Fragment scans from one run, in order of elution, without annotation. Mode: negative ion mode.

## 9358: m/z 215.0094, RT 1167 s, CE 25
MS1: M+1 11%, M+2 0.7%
(182.8588, 11)
(215.0093, 1000)

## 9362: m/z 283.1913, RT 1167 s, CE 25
(163.1114, 274)
(226.8212, 736)
(239.2019, 606)
(240.8723, 404)
(265.1798, 1000)
(273.9298, 266)

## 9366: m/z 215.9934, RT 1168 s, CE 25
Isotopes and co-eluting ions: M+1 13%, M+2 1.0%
(125.8722, 9)
(144.0083, 23)
(157.8618, 10)
(215.9930, 1000)

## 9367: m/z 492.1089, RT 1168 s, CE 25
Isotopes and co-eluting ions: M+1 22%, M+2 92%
(138.0872, 21)
(220.8523, 195)
(250.0900, 20)
(308.7310, 21)
(454.1306, 23)
(456.1325, 1000)
(492.1095, 395)

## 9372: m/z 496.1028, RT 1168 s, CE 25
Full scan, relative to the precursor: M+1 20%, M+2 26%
(222.8494, 242)
(276.8480, 105)
(301.2144, 233)
(342.8967, 92)
(458.1289, 1000)
(460.1285, 654)
(496.1019, 795)

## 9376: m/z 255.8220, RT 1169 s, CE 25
(112.9845, 24)
(217.8496, 20)
(219.8450, 1000)
(219.9497, 18)
(255.8219, 68)

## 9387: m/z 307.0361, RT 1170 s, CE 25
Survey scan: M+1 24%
(102.9557, 302)
(112.9847, 87)
(144.8955, 78)
(301.2163, 251)
(307.0360, 1000)

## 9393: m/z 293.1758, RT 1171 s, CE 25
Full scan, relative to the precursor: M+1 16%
(117.9129, 19)
(128.9356, 15)
(193.1593, 164)
(208.0641, 126)
(220.1463, 182)
(221.1293, 28)
(221.1542, 724)
(221.1792, 24)
(229.8633, 16)
(234.8722, 27)
(236.1050, 1000)
(236.1326, 28)
(249.1864, 85)
(293.1778, 750)

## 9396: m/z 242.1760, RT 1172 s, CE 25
(160.8410, 404)
(162.8388, 402)
(221.8408, 89)
(225.1493, 143)
(242.1758, 1000)

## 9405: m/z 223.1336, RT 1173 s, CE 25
(99.9244, 106)
(135.0819, 135)
(144.9084, 111)
(146.8979, 409)
(161.8850, 535)
(162.8926, 1000)
(164.8346, 201)
(176.8363, 446)
(179.0701, 148)
(179.1074, 310)
(181.1234, 160)
(190.8882, 780)
(194.7833, 127)
(223.1334, 881)

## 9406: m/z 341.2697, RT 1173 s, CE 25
(75.0076, 1000)
(76.9439, 151)
(115.9197, 180)
(222.8395, 203)
(229.1481, 229)
(239.0416, 363)
(281.0871, 290)
(283.2634, 507)
(297.2441, 666)
(299.0988, 208)
(301.2230, 224)
(313.2393, 304)
(322.0068, 154)
(341.2708, 276)

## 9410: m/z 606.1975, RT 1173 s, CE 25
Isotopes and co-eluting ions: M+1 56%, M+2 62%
(110.9438, 450)
(169.9862, 319)
(179.1939, 287)
(301.2215, 1000)
(570.2203, 489)

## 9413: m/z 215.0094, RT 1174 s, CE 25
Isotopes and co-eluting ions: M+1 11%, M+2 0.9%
(182.8595, 14)
(215.0092, 1000)

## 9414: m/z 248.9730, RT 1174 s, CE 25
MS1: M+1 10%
(112.9846, 9)
(248.9729, 1000)

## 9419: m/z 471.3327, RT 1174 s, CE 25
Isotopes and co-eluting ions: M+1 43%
(92.1083, 1000)
(104.0016, 975)
(113.0232, 914)
(317.3130, 983)

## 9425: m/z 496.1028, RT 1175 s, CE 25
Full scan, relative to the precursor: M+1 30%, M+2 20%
(82.9757, 89)
(222.8487, 167)
(230.9227, 104)
(290.9361, 99)
(393.1623, 112)
(458.1301, 841)
(460.1252, 698)
(496.1043, 1000)

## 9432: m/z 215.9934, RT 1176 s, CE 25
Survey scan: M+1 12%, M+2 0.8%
(125.8724, 8)
(144.0083, 22)
(157.8621, 10)
(215.9933, 1000)

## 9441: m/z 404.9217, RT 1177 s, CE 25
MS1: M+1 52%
(190.1029, 298)
(202.9280, 944)
(226.7858, 1000)
(301.2149, 490)
(331.2683, 392)
(342.3323, 352)

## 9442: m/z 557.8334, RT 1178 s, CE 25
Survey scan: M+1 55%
(78.6777, 1000)
(132.5522, 901)
(168.0626, 900)
(173.2984, 750)
(215.0385, 788)
(230.4072, 877)
(308.3402, 779)

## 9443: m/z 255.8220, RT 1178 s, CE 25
(112.9844, 23)
(217.8500, 20)
(219.8450, 1000)
(219.9503, 18)
(255.8218, 71)

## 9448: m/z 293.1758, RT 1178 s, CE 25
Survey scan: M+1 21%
(96.9588, 17)
(192.1139, 16)
(193.1592, 138)
(207.1387, 16)
(208.0644, 135)
(220.1464, 166)
(221.1293, 30)
(221.1543, 722)
(229.8700, 26)
(234.8721, 16)
(236.0774, 29)
(236.1049, 1000)
(249.1854, 79)
(293.1776, 733)

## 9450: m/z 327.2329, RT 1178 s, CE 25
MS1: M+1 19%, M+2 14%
(75.0076, 708)
(126.1442, 345)
(283.2426, 1000)

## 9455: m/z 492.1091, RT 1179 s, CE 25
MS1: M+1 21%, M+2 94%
(108.9694, 23)
(166.8439, 21)
(199.9833, 22)
(220.8532, 256)
(378.8869, 22)
(454.1350, 24)
(454.2231, 22)
(455.2502, 24)
(456.0592, 45)
(456.1320, 1000)
(492.1086, 416)

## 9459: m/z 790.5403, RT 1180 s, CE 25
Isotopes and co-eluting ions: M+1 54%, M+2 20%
(175.9762, 114)
(283.2404, 345)
(283.2675, 333)
(327.2317, 1000)
(480.3099, 230)
(485.6578, 118)
(790.5434, 569)

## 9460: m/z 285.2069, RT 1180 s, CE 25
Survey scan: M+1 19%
(75.0077, 218)
(285.2073, 1000)

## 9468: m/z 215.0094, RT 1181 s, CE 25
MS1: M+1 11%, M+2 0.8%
(182.8595, 13)
(215.0092, 1000)

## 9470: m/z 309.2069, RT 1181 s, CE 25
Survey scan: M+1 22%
(110.9456, 294)
(118.9868, 225)
(149.0962, 1000)
(174.9550, 391)
(222.8499, 336)
(264.8907, 264)
(278.9164, 540)
(293.2111, 917)
(301.2402, 507)

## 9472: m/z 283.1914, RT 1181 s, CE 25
(83.0296, 460)
(221.1925, 515)
(231.2423, 406)
(239.2015, 613)
(240.8709, 910)
(265.1807, 1000)

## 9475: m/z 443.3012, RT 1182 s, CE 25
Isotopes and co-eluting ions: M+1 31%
(113.0236, 1000)
(226.8993, 660)
(226.9256, 762)
(301.2290, 552)
(366.0011, 325)

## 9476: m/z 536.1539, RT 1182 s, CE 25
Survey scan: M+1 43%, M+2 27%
(110.9440, 238)
(144.9044, 205)
(182.1520, 208)
(199.8509, 222)
(301.2094, 413)
(301.2437, 250)
(329.7871, 390)
(498.1726, 356)
(500.1765, 1000)
(536.1555, 674)

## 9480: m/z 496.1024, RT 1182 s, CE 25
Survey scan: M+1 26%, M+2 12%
(122.1062, 99)
(166.8790, 112)
(222.8498, 231)
(301.2267, 680)
(458.1295, 1000)
(460.1257, 781)
(496.1034, 842)

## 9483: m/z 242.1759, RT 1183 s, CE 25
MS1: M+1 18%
(160.8418, 233)
(162.8381, 299)
(181.1586, 58)
(214.1456, 59)
(221.8427, 50)
(225.1493, 125)
(242.1757, 1000)

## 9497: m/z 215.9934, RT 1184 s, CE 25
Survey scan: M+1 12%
(125.8722, 7)
(144.0081, 22)
(157.8626, 12)
(215.9932, 1000)

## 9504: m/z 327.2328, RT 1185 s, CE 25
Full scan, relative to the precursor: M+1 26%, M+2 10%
(161.1686, 143)
(283.2430, 453)
(301.2249, 346)
(327.2291, 1000)

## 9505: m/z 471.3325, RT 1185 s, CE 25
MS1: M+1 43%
(110.9473, 647)
(113.0232, 750)
(234.7214, 1000)

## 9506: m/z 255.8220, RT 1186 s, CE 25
(112.9844, 27)
(217.8497, 14)
(219.8449, 1000)
(219.9503, 15)
(255.8219, 74)

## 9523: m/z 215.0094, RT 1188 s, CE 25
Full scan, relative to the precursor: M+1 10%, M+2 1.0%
(182.8588, 14)
(215.0093, 1000)

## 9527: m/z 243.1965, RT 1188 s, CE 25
(80.9163, 71)
(97.0650, 71)
(115.9199, 135)
(162.8380, 395)
(164.8348, 132)
(174.9547, 121)
(225.1484, 273)
(243.1960, 1000)

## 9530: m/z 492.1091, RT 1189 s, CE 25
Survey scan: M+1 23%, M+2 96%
(220.8527, 228)
(323.7670, 21)
(456.1321, 1000)
(492.1096, 440)

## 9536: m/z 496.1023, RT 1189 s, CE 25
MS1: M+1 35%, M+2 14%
(119.8585, 114)
(160.0157, 128)
(218.7899, 103)
(222.8496, 277)
(224.8479, 119)
(230.7607, 154)
(364.6917, 125)
(458.1292, 1000)
(460.1287, 864)
(496.1026, 873)

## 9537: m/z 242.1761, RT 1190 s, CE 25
(152.0968, 43)
(160.8409, 223)
(162.8381, 221)
(225.1492, 123)
(236.2238, 36)
(242.1755, 1000)

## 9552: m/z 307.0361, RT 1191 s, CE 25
(102.9558, 407)
(230.0232, 71)
(301.2298, 185)
(307.0353, 1000)

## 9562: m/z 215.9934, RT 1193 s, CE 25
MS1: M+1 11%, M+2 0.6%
(125.8720, 10)
(144.0079, 19)
(157.8625, 10)
(215.9928, 1000)

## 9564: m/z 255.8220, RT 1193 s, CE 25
(112.9845, 22)
(217.8501, 18)
(219.8449, 1000)
(219.9491, 23)
(255.8219, 70)

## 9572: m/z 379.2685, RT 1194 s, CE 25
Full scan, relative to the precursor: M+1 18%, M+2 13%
(84.8933, 706)
(168.0511, 662)
(195.8973, 649)
(301.2238, 1000)
(342.7802, 643)

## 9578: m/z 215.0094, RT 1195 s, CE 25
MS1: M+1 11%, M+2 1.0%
(182.8595, 18)
(215.0093, 1000)

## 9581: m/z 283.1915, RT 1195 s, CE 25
(172.0782, 427)
(212.7969, 428)
(221.1911, 657)
(232.1470, 435)
(239.2025, 655)
(240.8700, 875)
(265.1826, 1000)

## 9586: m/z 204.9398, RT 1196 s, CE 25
(78.9651, 28)
(99.9243, 61)
(112.9894, 27)
(113.0234, 205)
(131.0337, 88)
(158.8845, 42)
(160.8915, 61)
(161.0229, 56)
(161.0359, 56)
(161.0602, 66)
(161.0965, 54)
(162.8926, 1000)
(204.9396, 686)

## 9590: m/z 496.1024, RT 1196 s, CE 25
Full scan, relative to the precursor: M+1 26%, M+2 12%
(84.8822, 100)
(222.8504, 228)
(246.1300, 129)
(271.9760, 114)
(282.8843, 134)
(297.1585, 114)
(301.2175, 684)
(458.1310, 1000)
(460.1243, 574)
(496.1012, 860)

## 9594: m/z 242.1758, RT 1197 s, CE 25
(106.1423, 43)
(143.9076, 53)
(160.8412, 196)
(162.8383, 224)
(181.1581, 69)
(225.1498, 122)
(229.1532, 55)
(242.1755, 1000)

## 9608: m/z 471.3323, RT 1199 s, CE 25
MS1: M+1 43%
(100.9238, 554)
(110.9397, 567)
(113.0237, 836)
(229.8514, 716)
(231.9836, 586)
(301.2120, 1000)

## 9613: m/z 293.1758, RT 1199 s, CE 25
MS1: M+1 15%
(96.9595, 18)
(100.9137, 15)
(156.8961, 16)
(193.1586, 137)
(208.0643, 118)
(220.1463, 172)
(221.1542, 652)
(227.1725, 21)
(227.1946, 27)
(236.1050, 1000)
(236.1330, 18)
(249.1859, 81)
(293.1776, 673)

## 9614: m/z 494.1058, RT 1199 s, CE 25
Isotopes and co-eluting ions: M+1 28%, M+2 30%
(220.8530, 86)
(222.8503, 198)
(228.9931, 70)
(301.2346, 42)
(379.7770, 38)
(407.3341, 36)
(456.1330, 444)
(458.1293, 1000)
(466.2463, 37)
(494.1061, 632)

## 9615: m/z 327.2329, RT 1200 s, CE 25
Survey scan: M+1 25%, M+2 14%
(75.0075, 434)
(147.9090, 177)
(283.2408, 496)
(327.2292, 1000)

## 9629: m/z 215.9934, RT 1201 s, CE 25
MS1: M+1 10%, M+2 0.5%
(125.8725, 9)
(144.0080, 17)
(157.8627, 9)
(215.9933, 1000)

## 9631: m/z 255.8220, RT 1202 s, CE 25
(112.9847, 25)
(217.8493, 17)
(219.8449, 1000)
(219.9504, 21)
(255.8217, 72)

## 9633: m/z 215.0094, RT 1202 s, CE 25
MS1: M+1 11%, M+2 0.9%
(182.8585, 16)
(215.0093, 1000)

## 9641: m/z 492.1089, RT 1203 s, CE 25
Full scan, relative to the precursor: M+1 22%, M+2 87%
(217.8658, 29)
(220.8528, 143)
(254.0982, 27)
(454.1367, 25)
(456.0595, 50)
(456.1319, 1000)
(492.1082, 501)

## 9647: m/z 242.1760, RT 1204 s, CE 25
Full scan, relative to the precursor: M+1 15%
(144.9154, 49)
(160.8416, 198)
(162.8385, 226)
(181.1589, 64)
(199.9538, 47)
(205.1917, 42)
(225.1492, 147)
(227.1012, 48)
(228.2756, 108)
(242.1754, 1000)

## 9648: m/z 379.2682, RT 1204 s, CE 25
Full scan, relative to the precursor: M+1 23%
(79.1041, 551)
(84.9217, 464)
(165.0748, 432)
(301.2087, 1000)

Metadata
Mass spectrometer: Thermo Q Exactive Plus Orbitrap
Run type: pooled QC
Method: negative mode, reversed phase C18
This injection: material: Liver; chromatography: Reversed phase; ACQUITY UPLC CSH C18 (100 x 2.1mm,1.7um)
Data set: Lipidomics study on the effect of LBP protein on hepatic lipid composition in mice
